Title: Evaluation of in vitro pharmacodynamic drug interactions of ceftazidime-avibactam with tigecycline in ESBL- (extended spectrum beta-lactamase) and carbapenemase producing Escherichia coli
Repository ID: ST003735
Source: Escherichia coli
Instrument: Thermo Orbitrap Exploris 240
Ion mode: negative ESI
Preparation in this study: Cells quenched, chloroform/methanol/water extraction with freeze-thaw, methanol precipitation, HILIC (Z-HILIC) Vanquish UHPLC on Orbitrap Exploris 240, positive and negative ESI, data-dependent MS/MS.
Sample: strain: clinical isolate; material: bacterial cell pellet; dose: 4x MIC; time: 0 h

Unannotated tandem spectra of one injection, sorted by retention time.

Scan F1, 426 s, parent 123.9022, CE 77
peakList = {123.9022: 100.0, 41.9368: 6.9}

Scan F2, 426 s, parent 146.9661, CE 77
peakList = {61.9885: 100.0, 45.9935: 3.5, 55.1769: 1.3, 129.5213: 1.3, 60.7598: 1.2, 55.2828: 1.2, 40.3967: 1.1}

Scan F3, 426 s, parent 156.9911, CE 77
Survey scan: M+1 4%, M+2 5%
peakList = {59.0139: 100.0, 112.9232: 4.5, 106.0414: 4.4}

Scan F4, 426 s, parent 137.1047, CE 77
peakList = {137.1047: 100.0, 46.1776: 3.1, 52.4468: 3.1, 57.1837: 3.1, 59.6501: 2.9}

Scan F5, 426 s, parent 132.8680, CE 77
peakList = {132.8681: 100.0, 84.2513: 2.6, 111.6430: 2.5, 79.4142: 2.2, 44.9979: 2.0}

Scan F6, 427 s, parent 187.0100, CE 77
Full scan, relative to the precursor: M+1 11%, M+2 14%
peakList = {59.0139: 100.0, 44.9982: 86.7, 159.0152: 78.0, 66.0530: 47.0}

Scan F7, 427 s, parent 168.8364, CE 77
peakList = {168.8366: 100.0, 43.3972: 1.4, 43.5694: 1.4, 70.3005: 1.4, 69.0780: 1.3, 119.5211: 1.3, 103.7837: 1.3, 49.7643: 1.2, 41.1129: 1.2}

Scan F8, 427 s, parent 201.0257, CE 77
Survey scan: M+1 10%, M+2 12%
peakList = {59.0139: 100.0, 157.0357: 5.8, 201.0255: 5.6, 119.0729: 4.0}

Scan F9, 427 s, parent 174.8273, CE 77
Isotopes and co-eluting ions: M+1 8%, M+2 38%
peakList = {174.8288: 100.0, 59.0141: 8.3, 85.0419: 4.1, 78.9407: 3.5}

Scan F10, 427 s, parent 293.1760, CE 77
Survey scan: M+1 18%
peakList = {221.1546: 100.0, 236.1068: 59.0, 220.1471: 56.2, 192.1143: 8.3, 182.7959: 7.7, 116.1580: 6.3}

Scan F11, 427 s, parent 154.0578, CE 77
peakList = {47.9995: 100.0, 120.2006: 7.4}

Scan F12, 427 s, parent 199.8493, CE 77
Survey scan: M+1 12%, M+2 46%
peakList = {61.9885: 100.0, 45.9935: 5.4, 85.4024: 4.9, 48.3712: 4.8, 51.1576: 4.7, 162.9536: 4.7, 66.8421: 4.6, 59.2015: 4.6}

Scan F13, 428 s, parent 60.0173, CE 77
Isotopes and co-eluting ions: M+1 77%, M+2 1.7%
peakList = {60.0173: 100.0}

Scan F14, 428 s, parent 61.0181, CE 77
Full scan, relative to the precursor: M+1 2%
peakList = {61.0181: 100.0}

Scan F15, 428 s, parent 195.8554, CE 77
peakList = {61.9885: 100.0, 114.0563: 15.1, 122.8692: 4.5, 57.0395: 4.2, 54.0402: 3.9}

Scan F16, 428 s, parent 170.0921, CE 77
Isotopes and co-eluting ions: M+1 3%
peakList = {153.0655: 100.0, 72.0093: 71.7, 170.0928: 55.8, 109.0755: 31.3, 52.9230: 26.7}

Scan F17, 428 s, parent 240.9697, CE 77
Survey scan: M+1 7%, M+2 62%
peakList = {59.0140: 100.0, 111.0550: 11.9, 78.8778: 11.7, 210.1341: 11.4}

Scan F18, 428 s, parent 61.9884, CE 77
peakList = {61.9885: 100.0, 45.9935: 6.4}

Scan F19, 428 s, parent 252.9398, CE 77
peakList = {119.0731: 100.0, 194.1436: 33.5, 243.0425: 20.0}

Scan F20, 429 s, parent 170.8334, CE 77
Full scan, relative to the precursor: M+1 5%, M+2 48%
peakList = {170.8335: 100.0, 171.1388: 1.0}

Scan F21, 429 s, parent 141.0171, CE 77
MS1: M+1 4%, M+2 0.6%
peakList = {59.0139: 100.0}

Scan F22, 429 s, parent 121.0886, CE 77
peakList = {121.0886: 100.0, 41.0016: 0.6}

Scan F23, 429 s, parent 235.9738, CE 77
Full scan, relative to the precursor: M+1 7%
peakList = {59.0139: 100.0, 191.9834: 7.9, 177.0924: 7.5}

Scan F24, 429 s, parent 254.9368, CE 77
peakList = {119.0732: 100.0, 218.9603: 48.9, 254.9372: 37.0, 94.9659: 21.9}

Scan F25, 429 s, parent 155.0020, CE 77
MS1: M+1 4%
peakList = {48.5349: 100.0}

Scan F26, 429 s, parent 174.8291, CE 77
peakList = {174.8287: 100.0, 62.3792: 3.0, 163.1021: 2.7, 61.2316: 2.4, 92.0727: 2.3, 69.2442: 2.3, 87.6836: 2.2}

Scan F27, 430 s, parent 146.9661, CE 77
peakList = {61.9884: 100.0, 45.9935: 3.1, 43.9430: 1.2, 88.8854: 1.1}

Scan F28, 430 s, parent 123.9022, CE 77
peakList = {123.9023: 100.0, 77.3017: 9.4}

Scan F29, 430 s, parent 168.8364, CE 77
peakList = {168.8365: 100.0, 116.1420: 1.4, 158.0383: 1.2, 41.9348: 1.1}

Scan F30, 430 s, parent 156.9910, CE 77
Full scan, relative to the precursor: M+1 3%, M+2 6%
peakList = {59.0139: 100.0, 123.5319: 5.1, 83.3822: 4.2, 117.9378: 4.1, 81.7619: 3.9, 98.5103: 3.6}

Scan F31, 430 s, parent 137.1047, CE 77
peakList = {137.1046: 100.0, 49.9175: 3.4, 94.9805: 3.0}

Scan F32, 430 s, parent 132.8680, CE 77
peakList = {132.8682: 100.0, 119.8244: 2.2}

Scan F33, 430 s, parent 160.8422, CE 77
peakList = {160.8424: 100.0, 45.2956: 29.7, 57.5952: 28.9}

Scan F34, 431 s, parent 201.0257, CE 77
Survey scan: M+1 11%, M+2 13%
peakList = {59.0139: 100.0, 201.0257: 9.5, 157.0359: 7.9, 119.0728: 5.9, 159.0149: 1.4}

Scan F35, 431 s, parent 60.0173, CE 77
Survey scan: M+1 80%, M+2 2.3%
peakList = {60.0173: 100.0}

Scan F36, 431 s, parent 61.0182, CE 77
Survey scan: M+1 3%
peakList = {61.0182: 100.0}

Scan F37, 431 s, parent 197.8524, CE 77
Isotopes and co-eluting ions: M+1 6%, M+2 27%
peakList = {61.9884: 100.0, 79.8084: 3.7, 45.9937: 3.6, 45.3646: 3.0}

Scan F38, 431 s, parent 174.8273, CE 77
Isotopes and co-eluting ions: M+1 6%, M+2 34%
peakList = {174.8287: 100.0, 59.0139: 4.8, 126.8500: 3.1, 58.9459: 3.0}

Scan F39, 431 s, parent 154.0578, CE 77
peakList = {47.9995: 100.0, 85.9191: 6.8, 146.2871: 6.4, 49.7654: 6.0, 50.3642: 6.0, 115.7722: 6.0, 127.8261: 5.8, 41.7354: 5.4}

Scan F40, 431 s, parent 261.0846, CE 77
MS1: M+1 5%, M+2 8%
peakList = {119.0731: 100.0, 59.0142: 21.7, 261.0822: 14.3, 176.8908: 13.2}

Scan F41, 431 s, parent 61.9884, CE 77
peakList = {61.9885: 100.0, 45.9935: 5.9}

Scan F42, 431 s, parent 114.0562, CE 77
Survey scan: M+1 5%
peakList = {114.0563: 100.0, 68.0506: 1.5}

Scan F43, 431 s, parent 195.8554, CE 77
peakList = {61.9885: 100.0, 114.0561: 16.8, 45.9935: 6.3, 66.9235: 3.0}

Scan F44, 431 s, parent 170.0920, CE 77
peakList = {153.0662: 100.0, 170.0924: 69.2, 72.0094: 32.4, 142.8264: 21.4}

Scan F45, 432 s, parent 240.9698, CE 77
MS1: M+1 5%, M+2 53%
peakList = {59.0139: 100.0, 63.1186: 9.3, 83.3392: 9.0, 144.5782: 8.6, 54.7937: 8.3, 55.8020: 7.3}

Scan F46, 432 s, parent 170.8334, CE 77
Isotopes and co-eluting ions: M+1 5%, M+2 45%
peakList = {170.8336: 100.0, 91.8823: 0.7}

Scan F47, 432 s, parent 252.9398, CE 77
peakList = {119.0729: 100.0, 216.9636: 54.4, 252.9414: 30.3, 151.0751: 16.1, 156.1022: 15.6, 171.9705: 14.9}

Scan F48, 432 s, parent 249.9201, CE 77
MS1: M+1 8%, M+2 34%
peakList = {114.0567: 100.0, 249.9189: 62.4, 51.5848: 47.0, 90.2500: 45.0}

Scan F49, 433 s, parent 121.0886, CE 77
peakList = {121.0887: 100.0, 41.2185: 1.1, 44.5773: 1.1, 95.3428: 1.0}

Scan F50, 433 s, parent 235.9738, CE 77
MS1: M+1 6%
peakList = {59.0139: 100.0, 138.8989: 5.6, 91.2338: 4.9, 63.4036: 4.9, 59.8232: 4.8, 68.8476: 4.4, 51.9450: 4.3, 53.3478: 4.2, 184.7145: 4.0}

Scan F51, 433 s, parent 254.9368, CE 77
peakList = {119.0730: 100.0, 254.9359: 19.9, 216.9642: 19.6, 117.0580: 17.7, 65.9957: 14.5, 218.9618: 14.1, 118.0977: 12.8, 67.0730: 12.7}

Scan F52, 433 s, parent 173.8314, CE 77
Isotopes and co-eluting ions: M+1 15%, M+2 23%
peakList = {173.8315: 100.0, 87.0134: 21.2, 94.8328: 18.4, 79.1217: 17.3, 113.8459: 16.5, 52.5099: 16.4, 67.7434: 16.1, 59.4378: 15.8}

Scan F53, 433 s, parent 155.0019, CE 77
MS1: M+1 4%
peakList = {128.0480: 100.0, 42.0038: 97.0, 88.9154: 93.7, 51.0699: 92.8, 42.9504: 89.5}

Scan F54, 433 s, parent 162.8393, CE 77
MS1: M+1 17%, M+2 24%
peakList = {162.8396: 100.0, 61.9885: 29.4, 81.9498: 16.3, 46.0072: 15.6}

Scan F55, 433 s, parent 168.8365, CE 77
peakList = {168.8366: 100.0, 78.1339: 1.0}

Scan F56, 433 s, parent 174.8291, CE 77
peakList = {174.8285: 100.0, 59.0140: 4.5, 115.1858: 3.5, 86.1851: 2.8, 79.6204: 2.7, 44.0013: 2.7, 155.6250: 2.7}

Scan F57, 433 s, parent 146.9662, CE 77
peakList = {61.9885: 100.0, 45.9937: 4.1, 108.1423: 1.1, 124.8334: 1.1}

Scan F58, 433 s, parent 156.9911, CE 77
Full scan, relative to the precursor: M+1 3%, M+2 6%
peakList = {59.0140: 100.0, 64.6078: 4.5, 134.0994: 4.1, 47.4302: 3.8, 56.0600: 3.8, 82.1941: 3.8, 94.6007: 3.6, 88.7095: 3.4}

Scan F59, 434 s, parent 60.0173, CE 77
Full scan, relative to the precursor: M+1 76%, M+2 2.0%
peakList = {60.0173: 100.0}

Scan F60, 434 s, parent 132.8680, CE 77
peakList = {132.8681: 100.0, 44.4568: 2.4, 42.7856: 2.4}

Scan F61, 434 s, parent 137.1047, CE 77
peakList = {137.1048: 100.0, 94.9812: 4.3}

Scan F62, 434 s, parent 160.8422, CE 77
peakList = {160.8427: 100.0, 107.4732: 14.0, 48.3768: 13.7, 48.1921: 12.8, 64.2801: 12.6, 123.3007: 12.5}

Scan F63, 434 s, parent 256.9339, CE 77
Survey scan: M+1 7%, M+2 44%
peakList = {119.0727: 100.0, 220.9594: 39.3, 256.9353: 23.1, 114.0559: 19.2, 117.0569: 19.1}

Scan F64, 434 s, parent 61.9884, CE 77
peakList = {61.9885: 100.0, 45.9935: 6.9}

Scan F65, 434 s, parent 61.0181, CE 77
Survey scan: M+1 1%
peakList = {61.0181: 100.0}

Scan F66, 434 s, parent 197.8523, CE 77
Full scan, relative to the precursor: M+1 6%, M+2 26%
peakList = {61.9885: 100.0, 45.9935: 3.9, 59.3347: 2.1, 79.5965: 2.1, 67.5370: 2.0, 186.1067: 2.0, 51.8780: 1.9}

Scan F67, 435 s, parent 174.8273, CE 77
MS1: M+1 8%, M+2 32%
peakList = {174.8288: 100.0, 59.0141: 3.9, 90.8982: 2.2, 91.0837: 2.2}

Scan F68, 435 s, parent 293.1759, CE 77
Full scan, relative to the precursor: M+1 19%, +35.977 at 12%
peakList = {221.1546: 100.0, 236.1059: 73.2, 220.1475: 49.4, 192.1161: 9.0, 205.1243: 5.3, 67.0408: 5.2}

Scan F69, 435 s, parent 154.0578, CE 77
peakList = {47.9995: 100.0, 44.9805: 7.0, 97.9877: 6.8}

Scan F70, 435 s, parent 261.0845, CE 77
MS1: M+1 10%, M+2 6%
peakList = {119.0729: 100.0, 59.0138: 26.9, 158.0044: 13.1, 261.0873: 12.4, 127.9336: 10.5}

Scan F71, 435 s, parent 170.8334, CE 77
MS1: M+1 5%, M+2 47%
peakList = {170.8336: 100.0, 55.9934: 0.8, 82.8762: 0.7}

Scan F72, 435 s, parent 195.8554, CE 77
peakList = {61.9885: 100.0, 114.0564: 11.1, 160.8425: 7.8, 146.1060: 3.3, 195.8567: 3.3}

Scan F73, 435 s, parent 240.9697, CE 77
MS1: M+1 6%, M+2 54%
peakList = {59.0139: 100.0, 68.4270: 10.0, 82.8972: 9.3, 51.9832: 9.3, 188.3162: 9.0}

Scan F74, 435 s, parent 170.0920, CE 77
peakList = {153.0657: 100.0, 170.0921: 59.4, 72.0093: 48.8, 134.8660: 43.9, 105.8814: 30.1, 92.8908: 29.0, 114.0003: 26.0}
